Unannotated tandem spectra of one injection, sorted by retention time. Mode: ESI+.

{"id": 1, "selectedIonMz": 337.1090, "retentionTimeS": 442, "peak_mz": [80.9483,125.0047,159.1750,175.1530,243.0091,308.9041,337.1051], "h": [83,70,60,65,50,63,999]}

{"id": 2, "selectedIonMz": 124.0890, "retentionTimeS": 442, "peak_mz": [96.0424,115.9445,124.0866], "h": [48,28,999]}

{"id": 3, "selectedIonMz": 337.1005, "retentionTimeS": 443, "peak_mz": [80.9491,174.1286,178.0105,184.0912,243.8501,254.9848,277.1343,292.9890,294.8539,308.8982,314.7371,335.1826,337.1040], "h": [62,40,80,114,52,45,77,45,57,62,52,85,999]}

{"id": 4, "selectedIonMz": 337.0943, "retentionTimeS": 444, "peak_mz": [135.0023,173.0070,177.1531,178.0887,185.0816,235.1678,236.2322,241.2347,278.9717,280.9071,311.9034,319.0289,321.3127,333.1576,335.2181], "h": [999,480,404,461,730,346,519,500,307,404,346,384,404,461,480]}

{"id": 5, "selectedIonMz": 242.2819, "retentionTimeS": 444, "peak_mz": [85.1029,90.9778,136.1175,152.9847,199.0935,202.9940,226.1879], "h": [999,400,679,379,379,459,419]}

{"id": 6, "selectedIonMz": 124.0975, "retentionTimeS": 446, "peak_mz": [107.0614], "h": [999]}

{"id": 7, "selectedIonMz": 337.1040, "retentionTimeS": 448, "peak_mz": [121.1027,138.9145,162.0078,204.1512,226.9503,258.2423,265.0056,303.2849,303.7422,330.0555,331.2146,331.6982,333.2232,337.1028], "h": [62,50,37,34,43,58,41,41,75,32,110,32,39,999]}

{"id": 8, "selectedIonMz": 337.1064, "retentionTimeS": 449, "peak_mz": [80.9471,99.0431,214.8678,253.1078,269.1324,294.2813,296.0566,308.0973,308.9026,314.3895,319.1516,331.2067,335.2252,337.1039], "h": [56,46,35,40,38,57,41,32,29,51,29,131,53,999]}

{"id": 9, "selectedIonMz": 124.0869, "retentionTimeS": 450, "peak_mz": [84.0387,124.0875], "h": [49,999]}

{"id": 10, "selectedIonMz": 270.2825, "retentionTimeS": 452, "peak_mz": [80.9479,82.9434,83.0847,85.0992,130.9780,140.9476,142.9450,151.0830,169.1228,172.1635,200.9730,200.9937,228.0243], "h": [821,678,928,999,607,963,642,856,785,785,678,642,821]}

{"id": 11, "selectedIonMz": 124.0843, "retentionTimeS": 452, "peak_mz": [116.9694,124.0876], "h": [54,999]}

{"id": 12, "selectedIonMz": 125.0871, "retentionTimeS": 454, "peak_mz": [83.0578,85.0491,108.0387,109.0269,116.9651,125.0886], "h": [117,182,124,226,182,999]}

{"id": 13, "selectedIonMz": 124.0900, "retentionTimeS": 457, "peak_mz": [83.0618,115.9612,116.9726,124.0862], "h": [128,37,62,999]}

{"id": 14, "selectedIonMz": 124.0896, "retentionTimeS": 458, "peak_mz": [95.0479,111.0140,115.9638,116.9727,124.0868], "h": [43,46,42,33,999]}

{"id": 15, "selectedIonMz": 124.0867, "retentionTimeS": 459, "peak_mz": [123.0577,123.0881,124.0419,124.0857], "h": [37,71,64,999]}

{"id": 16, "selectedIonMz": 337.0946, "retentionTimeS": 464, "peak_mz": [90.9757,135.0015,152.9811,158.9549,166.1242,168.8719,178.0714,200.9915,218.8673,284.8138,294.9756,297.2677,308.8637,335.1896,335.2225], "h": [615,410,819,487,666,615,999,615,538,769,743,461,410,794,512]}

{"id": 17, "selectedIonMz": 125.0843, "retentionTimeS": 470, "peak_mz": [83.0621,125.0827], "h": [390,999]}

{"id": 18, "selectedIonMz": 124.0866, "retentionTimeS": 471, "peak_mz": [116.9697,124.0868], "h": [21,999]}

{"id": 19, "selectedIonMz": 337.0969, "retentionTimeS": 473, "peak_mz": [80.9461,95.0857,97.1010,128.9590,157.0866,177.0927,203.0479,211.9948,215.0907,220.8771,226.9063,268.9526,272.8880,295.2161,296.1602,305.9890,306.1176,314.9606,333.0835,335.1095,335.2062,335.2457], "h": [408,408,571,489,510,347,387,754,551,510,591,469,530,999,469,387,347,347,387,489,795,347]}

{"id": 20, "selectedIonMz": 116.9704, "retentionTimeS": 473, "peak_mz": [92.9357,92.9489,94.9445,102.9404], "h": [811,999,718,718]}

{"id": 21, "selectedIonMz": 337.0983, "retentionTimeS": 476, "peak_mz": [97.0943,137.0605,184.8944,242.8472,249.0818,309.9002,311.9436,320.3023], "h": [999,718,593,562,874,656,500,843]}

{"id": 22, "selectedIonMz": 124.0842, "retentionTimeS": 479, "peak_mz": [83.0587,84.0573,116.9706,124.0861], "h": [22,25,22,999]}

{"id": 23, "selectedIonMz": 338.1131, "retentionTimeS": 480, "peak_mz": [125.0242,184.8934,190.9084,218.8533,222.9993,239.1204,326.9060,336.1187,338.1088], "h": [259,298,324,311,259,207,285,363,999]}

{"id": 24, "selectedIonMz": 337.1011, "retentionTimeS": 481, "peak_mz": [80.9492,123.9440,163.1170,184.8834,200.9773,205.8956,208.8958,224.8856,228.1367,243.1268,268.9166,293.1629,309.8951,317.1623,319.3045,335.1852,337.1036], "h": [37,39,52,71,50,34,35,34,42,35,37,37,30,39,37,71,999]}

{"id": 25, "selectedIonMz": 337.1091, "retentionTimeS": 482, "peak_mz": [189.0047,198.8642,204.8866,220.9627,242.8445,296.0978,303.3051,306.2356,320.1047,335.2063,337.1043], "h": [63,58,36,43,38,34,38,55,34,72,999]}

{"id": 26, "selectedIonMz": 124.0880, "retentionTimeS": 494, "peak_mz": [80.0490,83.0611,92.9510,107.0639,115.9620,116.9625,124.0872], "h": [18,21,20,28,16,26,999]}

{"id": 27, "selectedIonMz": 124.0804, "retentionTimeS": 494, "peak_mz": [83.0602,115.9604,116.9658], "h": [619,999,452]}

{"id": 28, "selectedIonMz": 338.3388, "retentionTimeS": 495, "peak_mz": [86.1023,93.0644,97.0638,102.0824,109.0667,112.0640,125.0957,125.1290,128.0957,137.1310,139.1152,143.1334,163.1551,170.1511,203.0543,212.2007,224.0459,240.2334,251.2268,268.2546,270.9153,281.0978,303.3097,305.3130,320.0737,321.3109,322.3351,336.1501,338.3408], "h": [66,92,63,61,45,69,63,55,74,82,63,55,69,77,61,66,50,98,61,48,42,53,100,48,53,53,79,85,999]}

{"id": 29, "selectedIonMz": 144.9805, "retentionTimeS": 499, "peak_mz": [102.0719,104.0457,117.9329,121.9648,122.0231,131.9639,144.9808], "h": [40,55,43,999,45,97,458]}

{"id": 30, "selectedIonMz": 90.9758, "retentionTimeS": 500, "peak_mz": [78.9977,88.0065], "h": [999,636]}

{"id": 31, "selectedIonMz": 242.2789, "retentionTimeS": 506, "peak_mz": [85.1004,114.9568,130.9733,139.1462,176.1135,184.8875,198.0989,209.2651], "h": [999,479,416,521,437,937,333,625]}

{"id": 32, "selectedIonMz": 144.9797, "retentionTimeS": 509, "peak_mz": [114.1256,121.9665,123.9603,131.9622,144.9798], "h": [53,999,51,118,174]}

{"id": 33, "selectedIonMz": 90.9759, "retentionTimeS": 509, "peak_mz": [83.9982,88.0018], "h": [828,999]}

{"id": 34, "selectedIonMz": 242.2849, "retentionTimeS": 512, "peak_mz": [115.9582,169.1978,179.9808,184.8880,208.8906,215.8914,242.2867], "h": [49,78,44,129,44,46,999]}

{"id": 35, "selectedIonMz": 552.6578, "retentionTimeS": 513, "peak_mz": [140.0639,158.9666,184.8910,216.9212,282.8219,284.8133,298.3423,342.7852,384.7368,550.6275], "h": [43,51,70,61,49,41,60,56,48,999]}

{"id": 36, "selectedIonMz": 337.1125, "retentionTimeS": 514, "peak_mz": [82.9483,133.0896,163.0739,199.1953,200.8596,200.9472,202.8968,226.9556,255.3168,295.2039,321.3204,335.1809], "h": [425,872,467,404,999,425,382,807,404,340,382,382]}

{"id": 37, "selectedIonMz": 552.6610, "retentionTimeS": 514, "peak_mz": [184.8897,298.3533,342.7784,504.6588,550.6324,551.0415], "h": [53,73,45,46,999,78]}

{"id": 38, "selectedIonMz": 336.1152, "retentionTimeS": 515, "peak_mz": [80.9506,87.9738,169.0348,184.8819,216.9199,252.9059,295.0147,308.8712,334.2119,336.1172], "h": [488,272,193,261,182,318,363,272,193,999]}

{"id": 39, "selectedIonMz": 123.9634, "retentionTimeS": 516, "peak_mz": [83.0610,107.0560,115.9714,116.9728], "h": [999,763,727,418]}

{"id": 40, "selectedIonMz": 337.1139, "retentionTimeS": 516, "peak_mz": [82.9437,107.0679,140.0681,184.8951,191.1878,208.9140,211.8855,213.2323,267.0931,295.0916,308.9057,335.1569,335.1825], "h": [510,754,428,999,346,530,408,428,652,346,489,367,387]}

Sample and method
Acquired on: impact
Sample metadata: method: C18 reverse phase, ESI positive, Maxis Impact HD; run type: standard
Dataset: Malawi Legume Study
